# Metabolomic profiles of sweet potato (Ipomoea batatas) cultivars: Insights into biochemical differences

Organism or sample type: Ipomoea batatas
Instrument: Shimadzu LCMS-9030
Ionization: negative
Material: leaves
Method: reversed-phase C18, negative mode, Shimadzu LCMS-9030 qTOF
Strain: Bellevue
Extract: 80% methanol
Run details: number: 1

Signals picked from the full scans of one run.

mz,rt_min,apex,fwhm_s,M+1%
449.9349,7.90,9.3e2,19,79
445.9248,7.90,9.2e2,2,-
991.4129,7.90,8.5e2,2,-
449.3526,7.90,2.1e3,4,-
451.2564,7.90,1.5e3,10,-
449.8310,7.90,1.4e3,17,-
421.6232,7.90,1.4e3,1,-
449.9760,7.90,1.2e3,3,-
451.0539,7.90,1.0e3,20,-
449.6620,7.91,2.6e3,19,-
445.5061,7.91,1.4e3,2,-
449.7573,7.91,1.3e3,2,-
449.8045,7.91,1.1e3,19,-
444.0187,7.91,1.1e3,2,-
450.4701,7.91,8.9e2,20,-
445.9907,7.91,8.6e2,1,-
421.7089,7.91,8.5e2,2,58
449.5983,7.91,2.7e3,5,-
449.0558,7.91,2.6e3,19,-
446.9479,7.91,1.2e3,1,-
445.1771,7.91,1.2e3,2,-
581.1838,7.91,1.2e3,2,-
446.6520,7.91,1.0e3,1,-
446.4015,7.91,8.9e2,3,-
448.5907,7.91,3.7e3,20,-
449.2244,7.91,2.4e3,20,-
449.5437,7.91,1.5e3,15,-
450.0357,7.91,1.4e3,19,-
450.0047,7.91,1.1e3,18,-
448.8570,7.92,3.1e3,11,35
448.9627,7.92,1.7e3,12,-
931.5344,7.92,1.5e3,11,48
917.6513,7.92,1.2e3,1,-
445.7588,7.92,1.1e3,2,77
449.4572,7.92,1.1e3,9,-
451.0211,7.92,9.6e2,18,-
446.8112,7.92,8.7e2,2,-
479.2990,7.92,3.5e3,15,-
447.6391,7.92,3.0e3,14,-
422.3404,7.92,1.5e3,4,-
896.6555,7.92,1.5e3,5,-
449.4885,7.92,1.2e3,17,-
421.6713,7.92,1.0e3,3,76
450.6438,7.92,1.0e3,19,-
446.3502,7.93,1.4e3,3,-
547.4264,7.93,1.2e3,3,-
450.6170,7.93,1.1e3,19,-
446.5563,7.93,9.1e2,2,-
448.5404,7.93,3.6e3,19,-
449.7481,7.93,2.3e3,3,-
450.5213,7.93,2.0e3,1,-
449.1427,7.93,1.8e3,15,-
450.1034,7.93,1.6e3,20,-
445.5791,7.93,1.1e3,2,-
421.4370,7.93,1.1e3,2,-
547.4065,7.93,1.1e3,9,-
445.1945,7.93,1.0e3,3,-
421.6046,7.93,9.9e2,3,-
920.5059,7.93,9.8e2,10,-
444.9703,7.93,8.4e2,2,-
448.8873,7.93,2.5e3,19,62
448.9913,7.93,2.1e3,18,-
895.6588,7.93,1.3e3,8,-
445.0170,7.93,1.1e3,1,-
896.7069,7.93,1.1e3,4,-
445.1221,7.93,1.0e3,3,-
480.3015,7.93,8.5e2,10,-
895.6827,7.94,1.7e3,1,-
445.4863,7.94,1.1e3,2,-
445.5257,7.94,1.5e3,3,-
445.1427,7.94,1.2e3,1,-
450.5646,7.94,1.2e3,14,-
421.5367,7.94,9.0e2,2,-
450.1711,7.95,1.2e3,17,104
421.7809,7.95,1.0e3,1,-
444.5673,7.95,8.9e2,2,-
421.8500,7.95,8.8e2,2,-
448.8229,7.95,3.4e3,18,-
280.1357,7.95,1.1e3,2,-
449.9059,7.95,1.1e3,7,-
446.9292,7.95,1.0e3,2,-
547.4403,7.95,9.9e2,1,-
447.0811,7.95,1.5e3,3,-
447.1644,7.96,2.3e3,3,-
449.6907,7.96,2.2e3,14,-
445.7305,7.96,1.3e3,1,-
253.2180,7.96,9.4e2,14,-
445.0475,7.96,9.4e2,3,-
421.8994,7.96,9.1e2,5,-
913.5932,7.96,1.2e3,11,-
991.4074,7.96,8.3e2,4,-
445.8234,7.96,1.0e3,2,-
564.1673,7.96,9.1e2,7,-
447.6203,7.97,2.9e3,11,-
895.6774,7.97,2.0e3,1,-
449.3682,7.97,1.7e3,11,-
421.7384,7.97,1.3e3,2,-
445.3904,7.97,8.8e2,2,-
446.1177,7.97,8.5e2,1,-
447.1488,7.97,2.4e3,3,-
421.6401,7.97,1.3e3,3,-
421.7745,7.98,1.6e3,2,-
546.2331,7.98,1.4e3,12,-
421.5021,7.98,1.0e3,3,111
421.6951,7.98,9.3e2,2,-
578.2205,7.98,1.1e3,14,-
509.2899,7.98,9.3e2,7,-
421.6181,7.98,8.5e2,1,-
421.8056,7.99,2.1e3,4,-
568.1508,8.00,3.5e3,21,-
421.4601,8.00,1.8e3,4,-
421.6687,8.00,1.5e3,3,-
422.3623,8.00,2.9e3,3,-
445.3614,8.00,1.6e3,2,-
952.4231,8.00,1.1e3,15,60
963.3825,8.00,8.6e2,7,-
381.1738,8.00,8.5e2,6,-
567.1549,8.00,3.2e3,21,-
576.1802,8.00,1.5e3,10,-
447.0939,8.00,1.2e3,2,-
422.0602,8.00,1.1e3,6,-
548.1084,8.00,9.9e2,3,-
589.1832,8.00,9.1e2,9,-
448.4126,8.01,3.4e3,2,-
280.1607,8.01,2.3e3,2,-
421.8763,8.01,1.6e3,2,-
445.4443,8.01,1.1e3,3,-
421.7847,8.01,9.2e2,2,-
445.4964,8.01,1.4e3,2,-
569.1535,8.01,1.3e3,15,-
450.5179,8.01,1.1e3,3,-
990.4361,8.01,8.7e2,7,-
447.1910,8.01,2.8e3,3,-
421.7330,8.01,1.8e3,1,-
447.0498,8.01,1.2e3,2,-
185.0220,8.02,2.8e3,13,-
421.4449,8.02,1.8e3,1,-
422.1796,8.02,8.7e2,3,-
871.5043,8.02,3.2e3,17,28
448.1455,8.02,2.8e3,2,-
445.4827,8.02,1.2e3,3,-
896.7043,8.02,1.1e3,3,-
447.4766,8.03,3.3e3,15,-
949.5686,8.03,2.1e3,5,67
422.3866,8.03,1.1e3,5,-
532.2297,8.03,1.1e3,10,-
421.5412,8.03,1.0e3,2,-
448.3650,8.03,3.2e3,3,-
134.8944,8.03,1.8e3,15,-
421.4804,8.03,1.0e3,3,-
449.9773,8.03,9.7e2,7,-
421.5577,8.03,8.8e2,2,-
449.1191,8.03,2.4e3,10,-
421.8463,8.03,1.3e3,2,-
651.2154,8.03,9.3e2,12,-
489.2788,8.04,9.5e2,6,-
584.2312,8.04,9.2e2,20,-
445.5722,8.04,1.1e3,4,-
896.6587,8.04,1.1e3,2,-
265.1483,8.04,9.1e2,9,-
449.5988,8.04,2.2e3,4,-
381.2326,8.04,1.8e3,6,-
448.9390,8.04,1.7e3,4,-
896.6827,8.04,1.4e3,5,-
445.3249,8.04,1.1e3,2,-
445.6160,8.04,9.2e2,2,-
608.0951,8.05,1.3e3,12,-
421.7859,8.05,1.2e3,2,-
895.6981,8.05,1.1e3,6,-
421.9415,8.05,1.1e3,2,-
551.1780,8.05,1.1e3,10,-
588.1802,8.05,2.2e3,14,-
445.7386,8.05,1.0e3,2,-
574.1159,8.05,9.0e2,10,-
895.6801,8.06,1.4e3,1,-
311.1690,8.06,1.3e3,9,-
445.1966,8.06,9.4e2,1,-
446.9924,8.06,9.2e2,2,-
449.7430,8.06,1.5e3,4,-
610.0920,8.06,1.2e3,11,-
896.6421,8.06,8.5e2,2,-
444.1941,8.06,8.4e2,1,-
447.0590,8.06,1.2e3,2,-
445.1343,8.06,9.5e2,2,-
447.1892,8.07,2.9e3,3,-
531.1782,8.07,1.5e3,13,-
421.5811,8.07,1.3e3,2,67
489.2555,8.08,1.4e3,3,-
421.7593,8.08,9.2e2,2,-
136.8916,8.08,8.9e2,3,-
447.1561,8.08,3.1e3,2,-
572.1181,8.08,1.5e3,10,-
517.2465,8.08,1.2e3,14,-
449.4267,8.08,1.1e3,1,-
421.7381,8.08,1.3e3,2,-
461.2684,8.09,2.9e3,8,-
421.5476,8.09,1.6e3,3,-
479.2253,8.09,3.0e3,6,45
448.4682,8.09,1.3e3,4,-
564.1609,8.09,1.0e3,8,-
